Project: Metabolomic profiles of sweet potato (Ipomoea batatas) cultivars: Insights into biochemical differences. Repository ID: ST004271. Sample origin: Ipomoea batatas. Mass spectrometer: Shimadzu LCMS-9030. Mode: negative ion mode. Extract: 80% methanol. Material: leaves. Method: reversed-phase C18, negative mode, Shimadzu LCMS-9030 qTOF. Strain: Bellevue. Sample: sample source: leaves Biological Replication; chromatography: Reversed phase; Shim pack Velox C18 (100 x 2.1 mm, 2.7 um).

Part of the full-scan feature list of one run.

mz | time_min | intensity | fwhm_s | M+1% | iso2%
412.1932 | 8.57 | 1.7e3 | 9 | 44 | -
508.2301 | 8.57 | 1.2e3 | 15 | - | -
651.4592 | 8.57 | 1.2e3 | 6 | - | -
423.4810 | 8.58 | 1.7e3 | 3 | - | -
423.8227 | 8.58 | 1.6e3 | 3 | - | -
255.1505 | 8.58 | 1.9e3 | 4 | - | -
402.1643 | 8.58 | 1.8e3 | 4 | 33 | 37
423.1636 | 8.58 | 1.4e3 | 3 | - | -
560.2314 | 8.58 | 1.2e3 | 7 | - | -
470.1987 | 8.58 | 1.0e3 | 6 | - | -
695.2035 | 8.58 | 9.8e2 | 12 | - | -
481.2113 | 8.58 | 2.5e3 | 21 | 26 | -
650.4602 | 8.58 | 1.6e3 | 3 | - | -
384.1937 | 8.58 | 1.5e3 | 5 | - | -
424.3504 | 8.59 | 1.3e3 | 4 | - | -
423.5549 | 8.59 | 1.2e3 | 1 | - | -
449.3806 | 8.59 | 1.1e3 | 1 | - | -
450.3895 | 8.59 | 1.2e3 | 1 | - | -
506.1756 | 8.60 | 1.0e3 | 7 | - | -
423.1846 | 8.61 | 1.6e3 | 2 | - | -
423.7637 | 8.61 | 1.3e3 | 2 | - | -
449.7378 | 8.61 | 1.1e3 | 2 | - | -
449.6351 | 8.62 | 1.8e3 | 1 | - | -
457.3336 | 8.62 | 1.3e3 | 6 | - | -
449.8956 | 8.62 | 1.3e3 | 2 | - | -
449.9953 | 8.63 | 1.3e3 | 2 | - | -
424.1288 | 8.63 | 1.0e3 | 3 | - | -
423.5186 | 8.63 | 1.1e3 | 3 | - | -
424.3629 | 8.63 | 1.7e3 | 3 | - | -
874.5309 | 8.64 | 2.6e3 | 10 | - | -
449.8153 | 8.64 | 1.5e3 | 1 | - | -
282.1802 | 8.64 | 1.1e3 | 2 | - | -
450.5844 | 8.65 | 1.0e3 | 8 | 45 | -
424.3813 | 8.65 | 2.7e3 | 8 | - | -
449.7175 | 8.65 | 1.6e3 | 3 | - | -
450.6845 | 8.65 | 1.5e3 | 8 | - | -
569.2271 | 8.65 | 1.3e3 | 8 | - | -
450.5591 | 8.65 | 1.1e3 | 8 | 40 | -
449.9270 | 8.65 | 1.0e3 | 2 | - | -
897.5179 | 8.65 | 9.7e2 | 6 | - | -
450.3819 | 8.65 | 2.4e3 | 4 | - | -
423.4808 | 8.66 | 2.3e3 | 1 | - | -
447.3638 | 8.66 | 1.3e3 | 1 | - | -
449.4834 | 8.66 | 1.3e3 | 2 | - | -
450.0699 | 8.66 | 1.1e3 | 8 | - | -
423.7022 | 8.66 | 1.1e3 | 2 | - | -
449.8882 | 8.66 | 2.6e3 | 2 | - | -
449.8295 | 8.66 | 1.6e3 | 3 | - | -
449.7552 | 8.66 | 1.4e3 | 2 | - | -
449.6146 | 8.66 | 1.3e3 | 2 | - | -
450.8758 | 8.66 | 1.2e3 | 6 | - | -
423.5347 | 8.66 | 1.1e3 | 3 | - | -
423.8563 | 8.66 | 1.0e3 | 2 | 98 | -
875.5328 | 8.66 | 9.6e2 | 7 | - | -
423.4523 | 8.67 | 1.1e3 | 2 | - | -
423.8707 | 8.67 | 1.6e3 | 2 | - | -
450.7361 | 8.67 | 1.4e3 | 6 | 42 | -
424.4087 | 8.67 | 1.3e3 | 1 | - | -
550.1970 | 8.67 | 2.0e3 | 12 | - | -
450.7597 | 8.67 | 1.9e3 | 2 | - | -
449.5411 | 8.67 | 1.5e3 | 6 | - | -
450.6374 | 8.67 | 1.3e3 | 8 | - | -
449.6806 | 8.67 | 1.3e3 | 2 | - | -
449.9338 | 8.67 | 1.3e3 | 4 | - | -
449.6338 | 8.67 | 1.3e3 | 3 | - | -
450.5318 | 8.67 | 1.2e3 | 9 | - | -
450.8130 | 8.67 | 1.1e3 | 8 | - | -
507.2265 | 8.68 | 1.8e3 | 17 | - | -
450.3997 | 8.68 | 3.6e3 | 1 | - | -
585.2438 | 8.68 | 2.7e3 | 21 | - | -
921.5270 | 8.68 | 2.7e3 | 8 | 55 | -
424.3523 | 8.68 | 1.1e3 | 3 | - | -
452.2768 | 8.68 | 2.2e3 | 11 | 19 | -
423.4750 | 8.68 | 1.7e3 | 2 | 43 | -
551.1957 | 8.68 | 1.5e3 | 10 | - | -
603.2027 | 8.68 | 1.2e3 | 10 | - | -
900.5482 | 8.69 | 1.2e3 | 9 | - | -
449.9018 | 8.69 | 1.2e3 | 2 | - | -
449.7598 | 8.69 | 1.3e3 | 2 | - | -
450.6093 | 8.69 | 1.1e3 | 8 | - | -
450.1362 | 8.69 | 9.6e2 | 3 | - | -
423.3763 | 8.69 | 2.8e3 | 10 | - | -
547.2455 | 8.69 | 1.9e3 | 9 | 28 | -
450.8424 | 8.69 | 1.3e3 | 7 | - | -
281.2489 | 8.70 | 2.8e3 | 11 | - | -
899.5445 | 8.70 | 2.1e3 | 7 | - | -
449.8770 | 8.70 | 9.8e2 | 2 | 87 | -
449.9517 | 8.70 | 2.2e3 | 2 | 41 | -
424.3998 | 8.70 | 1.3e3 | 1 | - | -
450.7103 | 8.70 | 1.1e3 | 8 | - | -
509.2264 | 8.71 | 1.0e3 | 9 | - | -
653.2309 | 8.71 | 1.1e3 | 22 | - | -
449.9712 | 8.71 | 1.4e3 | 5 | - | -
450.6643 | 8.71 | 1.1e3 | 9 | - | -
450.7849 | 8.72 | 1.2e3 | 7 | - | -
449.5066 | 8.72 | 1.9e3 | 2 | - | -
966.3938 | 8.72 | 1.9e3 | 9 | - | -
449.6238 | 8.73 | 2.0e3 | 1 | - | -
962.3972 | 8.73 | 1.9e3 | 10 | - | -
281.1514 | 8.73 | 1.3e3 | 2 | - | -
450.3966 | 8.73 | 2.9e3 | 1 | - | -
423.4664 | 8.73 | 1.3e3 | 2 | - | -
449.8560 | 8.73 | 1.2e3 | 1 | 38 | -
255.1731 | 8.73 | 2.0e3 | 2 | - | -
450.1188 | 8.73 | 1.1e3 | 4 | - | -
449.7181 | 8.74 | 1.5e3 | 3 | - | -
450.0225 | 8.74 | 1.3e3 | 2 | - | -
449.8290 | 8.74 | 1.2e3 | 2 | - | -
423.4961 | 8.75 | 9.7e2 | 2 | - | -
960.3996 | 8.75 | 9.4e2 | 10 | - | -
449.7608 | 8.76 | 1.6e3 | 2 | - | -
968.3910 | 8.76 | 1.0e3 | 9 | - | -
964.3959 | 8.76 | 2.0e3 | 10 | - | -
449.6064 | 8.76 | 1.2e3 | 2 | - | -
450.4849 | 8.77 | 1.0e3 | 1 | - | -
450.3705 | 8.77 | 1.7e3 | 3 | - | -
115.9203 | 8.77 | 2.8e3 | 77 | - | -
449.4943 | 8.77 | 1.2e3 | 3 | - | -
423.3609 | 8.78 | 1.2e3 | 1 | - | -
424.3521 | 8.78 | 9.9e2 | 2 | - | -
395.2263 | 8.78 | 1.4e3 | 4 | - | -
998.3747 | 8.79 | 1.3e3 | 10 | - | -
515.3547 | 8.79 | 1.1e3 | 9 | 51 | -
449.8163 | 8.82 | 1.0e3 | 3 | - | -
449.7643 | 8.83 | 9.9e2 | 1 | - | -
450.3895 | 8.84 | 2.1e3 | 3 | - | -
463.2839 | 8.84 | 1.7e3 | 8 | 29 | -
449.5448 | 8.85 | 1.1e3 | 4 | 84 | -
515.1207 | 8.86 | 1.5e3 | 61 | 39 | -
449.7824 | 8.86 | 9.9e2 | 2 | - | -
449.7227 | 8.86 | 1.2e3 | 3 | - | -
450.4009 | 8.87 | 1.5e3 | 2 | - | -
411.2910 | 8.87 | 1.2e3 | 5 | - | -
450.3696 | 8.87 | 1.1e3 | 3 | - | -
821.5440 | 8.88 | 2.3e3 | 11 | 57 | -
449.5039 | 8.88 | 1.3e3 | 2 | - | -
480.3106 | 8.89 | 3.0e3 | 10 | 31 | -
449.6546 | 8.89 | 9.5e2 | 1 | - | -
449.5425 | 8.89 | 1.0e3 | 3 | - | -
100.9332 | 8.90 | 2.0e3 | 27 | - | -
449.7884 | 8.90 | 9.7e2 | 2 | - | -
811.5159 | 8.90 | 1.1e3 | 8 | 51 | 73
193.0510 | 8.90 | 1.1e3 | 5 | - | -
341.3068 | 8.91 | 1.0e3 | 6 | - | -
449.4960 | 8.91 | 1.5e3 | 2 | - | -
449.5595 | 8.91 | 1.0e3 | 3 | - | -
449.7808 | 8.94 | 1.1e3 | 2 | - | -
449.3964 | 8.95 | 2.8e3 | 25 | 42 | -
607.2844 | 8.95 | 1.8e3 | 5 | - | -
450.3863 | 9.00 | 1.3e3 | 4 | - | -
532.2464 | 9.01 | 1.1e3 | 6 | - | -
532.2464 | 9.02 | 1.1e3 | 6 | - | -
449.3813 | 9.03 | 1.3e3 | 8 | - | -
531.2428 | 9.04 | 2.3e3 | 5 | - | -
467.2945 | 9.04 | 1.6e3 | 7 | - | -
281.1838 | 9.05 | 1.1e3 | 2 | - | -
437.2684 | 9.07 | 1.7e3 | 11 | - | -
516.2826 | 9.07 | 1.8e3 | 11 | - | -
710.3413 | 9.09 | 1.9e3 | 11 | 39 | -
661.2775 | 9.12 | 2.6e3 | 122 | - | -
461.3283 | 9.12 | 1.7e3 | 6 | - | -
543.2718 | 9.15 | 1.4e3 | 10 | - | -
477.2898 | 9.15 | 1.1e3 | 11 | - | -
818.5159 | 9.16 | 1.1e3 | 24 | - | -
506.3263 | 9.17 | 1.7e3 | 10 | 43 | -
691.4364 | 9.22 | 1.6e3 | 26 | - | -
535.3866 | 9.24 | 3.9e3 | 123 | - | -
765.5185 | 9.25 | 1.1e3 | 10 | - | -
536.3891 | 9.26 | 1.6e3 | 109 | - | -
610.3981 | 9.30 | 1.1e3 | 6 | - | -
609.3943 | 9.32 | 2.7e3 | 8 | - | -
611.3934 | 9.32 | 1.3e3 | 6 | - | -
388.2942 | 9.35 | 2.5e3 | 6 | - | -
687.4941 | 9.36 | 9.7e2 | 58 | - | -
659.4674 | 9.38 | 1.1e3 | 76 | - | -
962.6165 | 9.39 | 2.1e3 | 10 | - | -
961.6132 | 9.41 | 3.6e3 | 10 | - | -
423.3106 | 9.43 | 1.1e3 | 6 | - | -
662.2808 | 9.43 | 9.4e2 | 46 | - | -
707.4673 | 9.45 | 1.2e3 | 37 | - | -
711.4906 | 9.49 | 1.3e3 | 43 | - | -
843.4777 | 9.49 | 1.1e3 | 7 | - | -
746.4995 | 9.51 | 2.4e3 | 6 | 43 | -
842.4755 | 9.52 | 2.0e3 | 5 | - | -
748.4996 | 9.53 | 9.8e2 | 7 | - | -
710.5233 | 9.53 | 1.5e3 | 4 | - | -
597.3944 | 9.55 | 1.9e3 | 7 | - | -
979.5656 | 9.56 | 1.6e3 | 6 | 58 | -
414.3106 | 9.56 | 1.7e3 | 5 | - | -
458.3758 | 9.63 | 1.3e3 | 50 | - | -
457.3729 | 9.64 | 3.5e3 | 57 | - | -
130.9439 | 9.68 | 1.3e3 | 25 | - | -
451.2838 | 9.83 | 4.1e3 | 13 | 31 | -
633.4388 | 9.84 | 1.5e3 | 8 | 43 | -
549.4020 | 9.88 | 1.6e3 | 68 | - | -
833.6214 | 9.95 | 1.1e3 | 13 | - | -
787.5072 | 9.95 | 9.8e2 | 9 | - | -
786.6128 | 9.96 | 1.2e3 | 12 | - | -
439.3224 | 9.96 | 1.8e3 | 6 | - | -
797.5441 | 9.98 | 1.5e3 | 9 | - | -
